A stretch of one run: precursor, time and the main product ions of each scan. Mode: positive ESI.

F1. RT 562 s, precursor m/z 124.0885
intense, >50%: m/z 124.0878
faint, <15%: m/z 105.9544; 111.9018

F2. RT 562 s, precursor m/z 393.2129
intense, >50%: m/z 393.2080
faint, <15%: m/z 90.9751; 149.0214; 173.1262; 218.9410; 225.1329; 226.9502; 333.1718; 350.2629; 354.1098; 364.1304; 389.1395; 389.3201; 390.6525; 391.1955

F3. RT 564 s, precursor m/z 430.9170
intense, >50%: m/z 226.9530
moderate, 15-50%: m/z 90.9781; 158.9653; 294.9416; 362.9213
faint, <15%: m/z 93.0676; 157.1966; 225.7727; 227.7356; 227.9584; 228.0211; 228.0812; 231.2904; 251.1615; 291.1215; 302.0649; 309.2883; 312.3022; 362.1928; 362.9527; 388.3121; 395.3677; 396.2943; 429.2206; 429.2948; 429.3319; 429.3855

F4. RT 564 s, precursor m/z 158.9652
intense, >50%: m/z 90.9770
moderate, 15-50%: m/z 158.9656
faint, <15%: m/z 91.0322; 103.9534; 147.9787

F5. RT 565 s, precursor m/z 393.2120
intense, >50%: m/z 393.2113
moderate, 15-50%: m/z 138.9125; 303.2282
faint, <15%: m/z 111.8724; 150.1266; 158.9607; 191.0690; 226.9405; 226.9607; 251.1458; 265.9641; 279.1550; 325.9357; 336.1905; 375.2737; 376.1532; 377.1884; 391.2196

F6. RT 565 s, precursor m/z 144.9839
intense, >50%: m/z 121.9671; 144.9835
moderate, 15-50%: m/z 103.9566; 131.9626
faint, <15%: m/z 122.9683; 123.9678

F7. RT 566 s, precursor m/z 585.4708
intense, >50%: m/z 585.4711
faint, <15%: m/z 150.1287; 178.1270; 226.9509; 266.8445; 277.1470; 298.9187; 348.3033; 376.8716; 378.9043; 380.8228; 430.9193; 450.8910; 457.3373; 551.3528; 572.7204; 582.2760; 582.4009; 582.4413; 582.5804; 582.9110; 583.3619; 583.4476; 583.6407; 583.8522

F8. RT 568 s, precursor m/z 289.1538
intense, >50%: m/z 233.0853; 289.1555
moderate, 15-50%: m/z 130.9631; 150.1292; 187.0222; 237.0282; 242.1882
faint, <15%: m/z 220.8688

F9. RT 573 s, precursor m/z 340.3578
intense, >50%: m/z 340.3590
moderate, 15-50%: m/z 150.1353; 321.3363; 323.3324; 338.3396
faint, <15%: m/z 213.0129; 256.2557; 309.1309; 328.3908

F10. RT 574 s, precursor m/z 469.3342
intense, >50%: m/z 469.3311
moderate, 15-50%: m/z 129.9892; 158.9643; 202.1662; 242.2838; 393.3362; 404.2295; 424.3771; 466.5380; 467.3118; 467.3722
faint, <15%: m/z 162.9373; 200.9558; 200.9907; 226.9507; 265.9696; 298.3373; 329.1737; 333.1976; 345.0533; 348.3254; 376.3268; 379.4257; 437.1069; 463.0151; 465.1803; 466.3658; 467.5422

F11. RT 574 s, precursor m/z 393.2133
intense, >50%: m/z 393.2090
moderate, 15-50%: m/z 167.0607; 205.0457; 226.9534; 376.3076; 378.3720
faint, <15%: m/z 259.1341; 282.2726; 348.2808; 354.3199; 375.2312; 391.2037

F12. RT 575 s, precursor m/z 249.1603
intense, >50%: m/z 209.0405; 212.8821

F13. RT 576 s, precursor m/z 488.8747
intense, >50%: m/z 158.9594; 158.9668; 158.9735; 216.9255; 221.1167; 226.9519; 418.3387; 486.3363
moderate, 15-50%: m/z 90.9732; 129.9875; 162.9371; 172.1195; 207.1398; 208.9425; 218.9131; 231.0420; 231.1781; 288.9012; 319.1372; 351.2805; 352.7928; 352.9035; 360.3237; 362.9654; 377.6790; 407.1111; 420.9031; 422.8775; 448.3372; 467.3586; 486.3670; 487.3067; 487.3375

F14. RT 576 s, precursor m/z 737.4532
intense, >50%: m/z 669.4662; 669.9661; 670.4672
moderate, 15-50%: m/z 197.1101; 670.9667; 712.4326; 718.4852; 723.7226; 733.6451; 734.5202; 734.6751; 734.7614; 735.5126
faint, <15%: m/z 201.9510; 206.1442; 207.0997; 218.9204; 351.3439; 598.8588; 628.3721; 669.2769; 671.4696; 679.4374; 682.9852; 695.4252; 698.4777; 709.4344; 712.1351; 716.1346; 720.4977; 723.4709; 732.6375; 734.2220; 735.5718; 735.6680; 735.8301

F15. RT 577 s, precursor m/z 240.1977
intense, >50%: m/z 240.1963
moderate, 15-50%: m/z 181.1571
faint, <15%: m/z 111.0779; 137.1330; 139.1164; 152.1080; 210.7558; 222.1684

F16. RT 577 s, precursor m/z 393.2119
intense, >50%: m/z 393.2107
moderate, 15-50%: m/z 158.9642
faint, <15%: m/z 90.9827; 226.9580; 236.1458; 265.9473; 273.2605; 391.1992

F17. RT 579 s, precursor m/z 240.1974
intense, >50%: m/z 240.1959
moderate, 15-50%: m/z 158.9646; 181.1596
faint, <15%: m/z 95.0828; 129.9875; 152.1106; 163.1455

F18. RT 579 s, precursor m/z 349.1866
intense, >50%: m/z 349.1844
faint, <15%: m/z 97.0706; 181.1570; 240.2805; 249.1594; 261.1337; 291.2741; 304.2617; 309.1481; 312.8579; 320.7750; 321.3063; 323.0031; 323.2586; 323.8979; 347.1822

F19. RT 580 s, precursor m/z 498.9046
intense, >50%: m/z 226.9517
moderate, 15-50%: m/z 90.9749; 158.9661; 227.9566; 362.9303; 496.5751
faint, <15%: m/z 116.9599; 129.9830; 158.8477; 159.9659; 184.8914; 200.8270; 220.8772; 227.2672; 228.9565; 243.2139; 252.8801; 294.9446; 296.9569; 298.0176; 360.3239; 365.3088; 429.3358; 430.9216; 431.3505; 431.9169; 432.3555; 437.1858; 437.8310; 482.3115; 495.4597; 495.5681; 496.2574; 496.3505; 497.2643; 497.3690

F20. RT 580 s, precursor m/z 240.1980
intense, >50%: m/z 240.1964
faint, <15%: m/z 90.9790; 121.1026; 125.0992; 128.1156; 129.9876; 166.0820; 177.1507; 181.1586; 181.1891; 182.1548; 217.0371

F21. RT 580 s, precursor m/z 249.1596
intense, >50%: m/z 249.1575
moderate, 15-50%: m/z 206.8507

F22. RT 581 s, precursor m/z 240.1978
intense, >50%: m/z 240.1988
faint, <15%: m/z 107.0833; 123.1151; 125.1306; 181.1572; 222.1838; 234.9673

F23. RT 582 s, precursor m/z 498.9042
intense, >50%: m/z 226.9534
moderate, 15-50%: m/z 90.9751; 158.9625; 362.9231; 430.9272; 496.5756
faint, <15%: m/z 215.1034; 225.8773; 226.0209; 227.9500; 228.2554; 230.9272; 231.0573; 271.3134; 294.2470; 294.9439; 301.2041; 321.2850; 328.7947; 363.0454; 363.9250; 412.8619; 427.3629; 428.3879; 430.3220; 431.2473; 431.3459; 431.9088; 432.9352; 433.4073; 462.5142; 495.5661; 496.4703; 497.3132

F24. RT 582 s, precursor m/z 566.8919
intense, >50%: m/z 226.9523
moderate, 15-50%: m/z 90.9771; 158.9657; 362.9221; 430.9081; 564.6042
faint, <15%: m/z 129.9899; 159.9659; 178.9193; 218.9383; 227.9541; 228.9535; 249.1657; 259.1309; 295.9393; 300.2068; 314.3347; 362.2343; 363.9370; 364.9211; 409.4841; 429.2080; 431.9005; 432.9145; 450.9075; 495.3845; 497.3773; 498.8856; 500.9102; 509.4090; 551.4645; 563.4088; 565.1154; 565.3690

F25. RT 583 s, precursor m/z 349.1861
intense, >50%: m/z 349.1846
faint, <15%: m/z 169.1556; 213.0211; 238.2238; 265.9829; 282.0715; 289.1716; 304.2612; 307.2574; 307.2819; 308.1826; 320.8386; 321.3094; 322.3304; 331.1294; 333.3095; 346.6849; 347.1297; 347.1635; 347.1772; 347.2206

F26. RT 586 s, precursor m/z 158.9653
intense, >50%: m/z 90.9773
moderate, 15-50%: m/z 158.9641
faint, <15%: m/z 91.9828; 108.8678

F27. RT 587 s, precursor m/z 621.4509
intense, >50%: m/z 621.4485
moderate, 15-50%: m/z 226.9524; 420.8806; 430.9202; 599.3729; 619.4478; 619.5177
faint, <15%: m/z 158.9655; 209.1495; 211.1055; 216.9296; 243.9405; 308.3050; 311.2921; 311.3112; 340.3590; 342.8898; 349.9201; 362.9208; 366.9039; 367.3654; 375.1920; 433.3463; 484.4593; 486.2131; 486.3755; 537.0339; 550.7068; 556.8663; 573.4099; 599.0593; 605.6375; 618.6258; 618.8643; 618.9237; 619.2505

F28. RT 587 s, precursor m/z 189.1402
intense, >50%: m/z 189.1390
moderate, 15-50%: m/z 149.1223
faint, <15%: m/z 90.9770; 106.9060; 157.8858; 177.9327

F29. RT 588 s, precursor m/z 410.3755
intense, >50%: m/z 376.3226; 410.3749
moderate, 15-50%: m/z 80.9488; 111.0781; 123.1149; 137.1331; 149.1017; 150.1228; 150.1387; 155.1422; 160.1119; 161.1360; 165.1625; 177.1666; 184.1642; 210.2161; 219.2063; 238.2150; 252.2286; 258.1322; 275.1624; 278.2478; 315.3163; 316.3102; 333.3138; 335.3151; 338.3362; 340.3044; 341.2891; 348.3306; 349.3549; 351.3446; 358.3033; 359.3122; 372.9485; 378.3182

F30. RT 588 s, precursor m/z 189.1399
intense, >50%: m/z 189.1394
faint, <15%: m/z 106.9062; 107.9673; 147.9326; 148.0222; 149.1209; 150.0022; 165.9307; 174.1149

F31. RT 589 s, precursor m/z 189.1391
intense, >50%: m/z 189.1392
moderate, 15-50%: m/z 149.1237; 149.9341
faint, <15%: m/z 80.9471

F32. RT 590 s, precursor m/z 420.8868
intense, >50%: m/z 216.9274; 226.9546; 352.8882; 419.3455
moderate, 15-50%: m/z 90.9753; 139.1191; 158.9632; 167.1817; 217.0784; 218.9114; 238.2121; 287.1690; 289.1284; 295.9738; 344.8576; 350.3417; 376.3208; 419.2314; 419.3007
faint, <15%: m/z 218.9355; 264.1885; 384.0570

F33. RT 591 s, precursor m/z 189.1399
intense, >50%: m/z 189.1387
moderate, 15-50%: m/z 149.1242; 150.1219; 160.1097
faint, <15%: m/z 108.9034; 121.9695; 149.9293

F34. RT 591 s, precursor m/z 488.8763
intense, >50%: m/z 216.9226; 226.9512
moderate, 15-50%: m/z 90.9807; 158.9647; 230.9337; 249.1568; 270.3183; 276.9353; 281.9489; 299.9108; 352.9044; 353.2537; 354.8864; 362.9307; 423.9392; 427.2155; 438.1234; 472.3943; 478.8353; 486.3595; 487.2860; 487.3459
faint, <15%: m/z 129.9833; 148.9319; 150.1243; 218.9240; 227.7540; 232.9189; 284.9208; 353.9048; 411.1539; 413.2995; 449.0972

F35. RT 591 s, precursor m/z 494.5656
intense, >50%: m/z 494.5643
faint, <15%: m/z 90.9761; 158.9693; 187.0374; 205.9276; 216.9378; 218.9210; 226.2308; 226.9534; 227.9643; 242.2718; 270.3281; 271.3158; 288.8783; 290.9793; 298.3550; 319.7926; 330.8808; 352.9021; 358.8453; 362.9398; 369.8846; 378.8412; 381.2933; 420.8715; 430.9010; 453.1764; 469.3497; 471.3870; 473.3260; 477.4427; 490.8863; 491.2788; 492.2365; 492.4573; 492.6914

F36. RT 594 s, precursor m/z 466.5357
intense, >50%: m/z 466.5345
moderate, 15-50%: m/z 226.9485
faint, <15%: m/z 90.9770; 130.0056; 158.9654; 160.9691; 214.2487; 218.8968; 228.9606; 240.2648; 242.2773; 242.2990; 242.9268; 243.2851; 243.9374; 264.8677; 270.3157; 296.3318; 298.3454; 299.3506; 306.2468; 313.3683; 315.8675; 328.8917; 331.8979; 338.9177; 343.2512; 362.9347; 395.2761; 409.2340; 422.3659; 430.8997; 430.9451; 462.2868; 464.5189; 464.8149

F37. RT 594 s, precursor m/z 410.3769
intense, >50%: m/z 410.3748
moderate, 15-50%: m/z 338.3437; 376.3239
faint, <15%: m/z 111.1136; 126.1050; 142.1183; 170.1590; 193.1983; 196.1761; 216.9196; 226.9491; 240.2309; 252.2220; 253.2281; 264.2310; 265.2565; 266.2396; 268.2610; 280.2679; 304.3112; 308.2632; 315.3054; 321.3024; 322.3235; 333.3141; 339.3465; 340.9285; 348.3218; 349.3218; 350.3149; 358.3053; 367.3701; 368.3709; 375.3177; 377.3340; 394.3507

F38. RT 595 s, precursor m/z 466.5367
intense, >50%: m/z 466.5320
faint, <15%: m/z 90.9759; 158.9668; 174.9347; 214.2517; 226.2206; 226.9483; 242.2807; 257.2996; 262.1019; 270.3128; 271.3126; 294.9497; 294.9907; 296.3304; 296.9663; 298.3477; 298.7352; 299.0001; 299.3546; 303.1335; 336.9487; 358.3196; 362.9243; 363.9320; 374.3360; 389.1503; 430.9154; 432.9213; 457.8208; 462.9921

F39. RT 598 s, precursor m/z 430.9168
intense, >50%: m/z 226.9517
moderate, 15-50%: m/z 90.9761; 158.9681; 220.9352; 362.9278
faint, <15%: m/z 198.9361; 206.9107; 216.9168; 217.0370; 226.8353; 227.0571; 227.0931; 232.9274; 238.9464; 251.8272; 260.2596; 293.8680; 294.9409; 296.8710; 296.9088; 298.8357; 300.8966; 302.2168; 303.8936; 332.8922; 340.3593; 342.8274; 350.8629; 357.8196; 371.1632; 376.7204; 389.1945; 389.8505; 428.2352; 429.3190; 430.9122

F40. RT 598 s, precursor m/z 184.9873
intense, >50%: m/z 99.9693; 117.9807; 143.9582; 161.9704
moderate, 15-50%: m/z 98.9661; 100.9658; 102.9594; 114.9537; 115.9648; 116.9731; 125.9666; 125.9881; 126.9663; 126.9883; 127.9750; 128.9504; 129.9694; 139.9869; 140.9957; 143.9966; 145.0047; 145.9574; 162.0036; 163.9676; 163.9854; 180.0229
faint, <15%: m/z 84.9582; 101.9622; 113.0542; 117.9347; 144.9797; 145.9783; 163.0006; 167.0168; 179.9749; 182.9641

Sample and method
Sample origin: Homo sapiens
Mass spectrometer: maXis
Time: 4 months after first collection (Time2)
Method: maXis Impact, ESI positive
Extract: ethanol-water (1:1)
Material: phone surface swab
Dataset: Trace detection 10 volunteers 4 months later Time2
